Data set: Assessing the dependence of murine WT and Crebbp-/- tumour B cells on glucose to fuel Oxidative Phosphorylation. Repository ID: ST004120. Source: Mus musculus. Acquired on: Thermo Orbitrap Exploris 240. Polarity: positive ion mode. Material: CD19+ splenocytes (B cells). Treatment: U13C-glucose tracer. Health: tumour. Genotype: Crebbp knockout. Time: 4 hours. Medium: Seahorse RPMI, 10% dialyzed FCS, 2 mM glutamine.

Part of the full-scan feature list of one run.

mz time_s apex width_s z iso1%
85.076 9 1.8e6 6 - -
103.087 9 1.2e6 5 - -
234.077 16 3.8e6 8 - -
175.123 21 1.2e6 49 - -
85.076 23 1.3e6 5 - -
100.076 29 5.5e6 10 - -
234.077 30 3.9e6 14 - -
234.077 38 4.0e6 13 - -
100.076 40 5.6e6 14 - -
214.091 43 1.7e6 6 - -
104.071 47 1.9e6 9 - -
100.076 49 5.0e6 4 - -
234.077 50 3.9e6 13 - -
100.076 55 5.5e6 7 - -
234.077 60 4.0e6 9 - -
214.091 66 1.8e6 23 - -
175.123 68 1.2e6 28 - -
171.113 70 4.3e6 41 - -
214.091 70 3.1e6 6 1 8
194.085 70 1.8e6 21 - -
766.560 71 4.3e6 5 1 42
836.544 72 8.6e6 7 1 57
788.544 72 3.5e6 8 1 48
812.545 72 2.4e6 7 1 52
840.576 72 1.8e6 6 1 54
808.514 72 1.4e6 9 1 56
100.076 72 5.6e6 20 - -
876.560 72 2.0e6 5 1 45
762.528 72 1.4e6 6 1 43
774.544 73 2.1e6 13 1 58
638.337 74 1.3e7 10 1 35
748.528 74 9.6e6 15 1 44
764.523 74 6.9e6 16 1 49
84.286 74 3.3e6 3 - -
776.560 74 3.2e6 15 1 54
637.306 74 2.1e6 10 1 41
778.575 74 2.0e6 18 1 54
554.176 74 1.5e6 6 1 46
628.196 74 1.2e6 6 1 46
654.332 75 2.0e7 9 1 34
768.555 75 6.9e6 19 1 52
792.555 75 5.2e6 17 1 59
750.545 75 5.1e6 15 1 45
752.560 75 4.1e6 16 1 55
790.538 75 3.8e6 15 1 51
766.540 75 3.6e6 15 1 53
548.301 75 2.2e6 14 - -
621.311 75 2.2e6 11 1 45
724.528 75 2.1e6 17 - -
87.176 75 2.0e6 5 - -
726.545 75 1.4e6 16 1 46
755.579 75 1.2e6 17 1 30
806.570 76 2.2e7 16 1 51
832.586 76 7.2e6 14 1 54
84.510 76 4.4e6 5 1 5
740.523 76 4.1e6 14 1 46
780.591 76 2.1e6 17 1 51
81.395 76 1.8e6 5 - -
742.540 76 1.8e6 17 1 50
808.586 77 3.6e7 16 1 51
810.602 77 2.7e7 17 1 53
834.602 77 8.0e6 16 1 51
818.607 77 7.6e6 17 1 53
792.591 77 7.1e6 16 1 59
813.612 77 5.6e6 16 1 45
836.617 77 4.7e6 17 1 50
384.772 77 3.8e6 11 2 42
716.523 77 2.4e6 16 1 38
830.570 77 2.1e6 11 1 54
89.843 77 1.7e6 16 - -
90.067 77 1.3e6 17 - -
758.570 78 9.5e7 17 1 46
782.570 78 6.4e7 16 1 49
784.586 78 4.8e7 17 1 50
794.607 78 1.3e7 16 1 49
768.590 78 9.2e6 17 - -
780.555 78 5.2e6 16 1 44
84.286 78 4.6e6 9 - -
391.284 78 3.6e6 15 1 24
744.556 78 3.2e6 17 1 42
86.952 78 3.2e6 16 - -
822.638 78 2.3e6 18 1 55
87.176 78 2.3e6 13 1 7
84.397 78 2.1e6 10 - -
718.540 78 2.0e6 19 1 46
804.554 78 1.3e6 17 - -
87.288 78 1.1e6 16 - -
732.554 79 4.5e7 17 1 43
786.602 79 3.9e7 20 1 50
756.554 79 7.6e6 16 1 44
738.584 79 4.2e6 19 - -
730.539 79 4.2e6 16 1 52
796.585 79 1.6e6 17 1 46
87.064 79 1.5e6 6 - -
725.532 79 1.2e6 13 - -
744.591 80 7.7e6 17 1 44
202.078 80 3.8e6 10 - -
256.850 80 2.2e6 11 3 48
87.400 80 2.0e6 20 - -
704.524 81 1.6e6 15 1 36
